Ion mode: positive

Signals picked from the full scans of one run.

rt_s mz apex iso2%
4 130.972 3.2e1 -
5 241.888 6.1e0 -
5 128.953 2.9e1 -
6 158.016 1.2e1 -
6 159.972 1.1e1 -
6 106.995 6.1e0 -
8 114.075 7.1e0 -
8 139.967 1.6e1 -
11 186.961 1.9e1 -
13 158.002 1.0e1 -
13 144.965 6.1e0 -
14 135.948 1.1e1 -
15 155.007 2.7e1 -
15 130.970 2.2e1 -
15 159.969 9.1e0 -
16 145.934 1.5e1 -
16 102.012 6.1e0 -
17 139.970 1.2e1 -
17 118.947 1.1e1 -
18 201.009 1.1e1 -
19 130.971 2.6e1 -
20 128.954 2.3e1 -
20 185.990 1.3e1 -
20 182.978 1.2e1 -
20 156.970 6.1e0 -
21 117.937 1.5e1 -
22 158.964 4.6e1 -
24 102.094 3.2e1 -
24 155.003 2.6e1 -
25 149.956 7.1e0 -
26 145.929 1.5e1 -
26 408.783 5.1e0 -
26 155.007 2.0e1 -
27 117.937 1.4e1 -
29 128.958 1.8e1 -
29 143.959 1.9e1 -
30 139.970 2.6e1 -
30 118.944 8.4e0 -
31 186.957 1.8e1 -
32 107.956 1.3e1 -
33 114.075 5.9e0 -
34 128.953 2.3e1 -
34 142.968 1.2e1 -
34 114.967 6.1e0 -
35 142.960 1.3e1 -
36 241.879 6.1e0 -
38 155.005 2.1e1 -
40 142.968 1.7e1 -
41 146.166 4.2e1 -
42 189.101 3.3e1 -
42 528.885 4.3e1 -
42 411.928 4.2e1 -
42 443.879 3.5e1 -
42 105.007 3.1e1 -
42 103.561 1.5e1 -
43 296.946 4.7e1 -
43 242.008 4.1e1 -
43 703.785 3.0e1 -
43 446.827 3.0e1 -
43 755.848 2.8e1 -
43 149.958 2.6e1 -
43 267.935 2.2e1 -
43 115.990 2.2e1 -
43 105.965 1.4e1 -
43 570.829 7.1e0 -
43 300.909 3.8e1 -
43 215.915 3.6e1 -
43 784.834 1.5e1 -
43 713.785 1.5e1 -
43 502.883 1.4e1 -
43 157.040 1.2e1 -
44 117.948 3.5e1 -
44 151.958 2.2e1 -
44 107.962 1.0e1 -
47 1251.408 4.4e1 -
47 1188.425 4.0e1 -
48 1201.441 4.1e1 -
50 176.894 3.4e1 -
51 120.067 4.6e1 -
51 540.784 1.1e1 -
52 127.044 3.8e1 -
52 118.088 4.5e1 -
53 203.055 2.7e1 -
53 261.042 1.6e1 -
53 202.952 1.6e1 -
56 115.039 4.1e1 -
56 189.041 4.0e1 -
56 1227.382 3.6e1 -
56 157.015 2.8e1 -
57 112.052 4.1e1 -
57 129.020 1.3e1 -
57 264.028 4.7e1 -
57 217.131 4.0e1 -
57 152.060 3.8e1 -
57 354.110 2.2e1 -
57 184.072 1.2e1 -
58 805.182 2.1e1 -
58 138.059 2.9e1 -
59 776.105 2.4e1 -
59 102.055 1.9e1 -
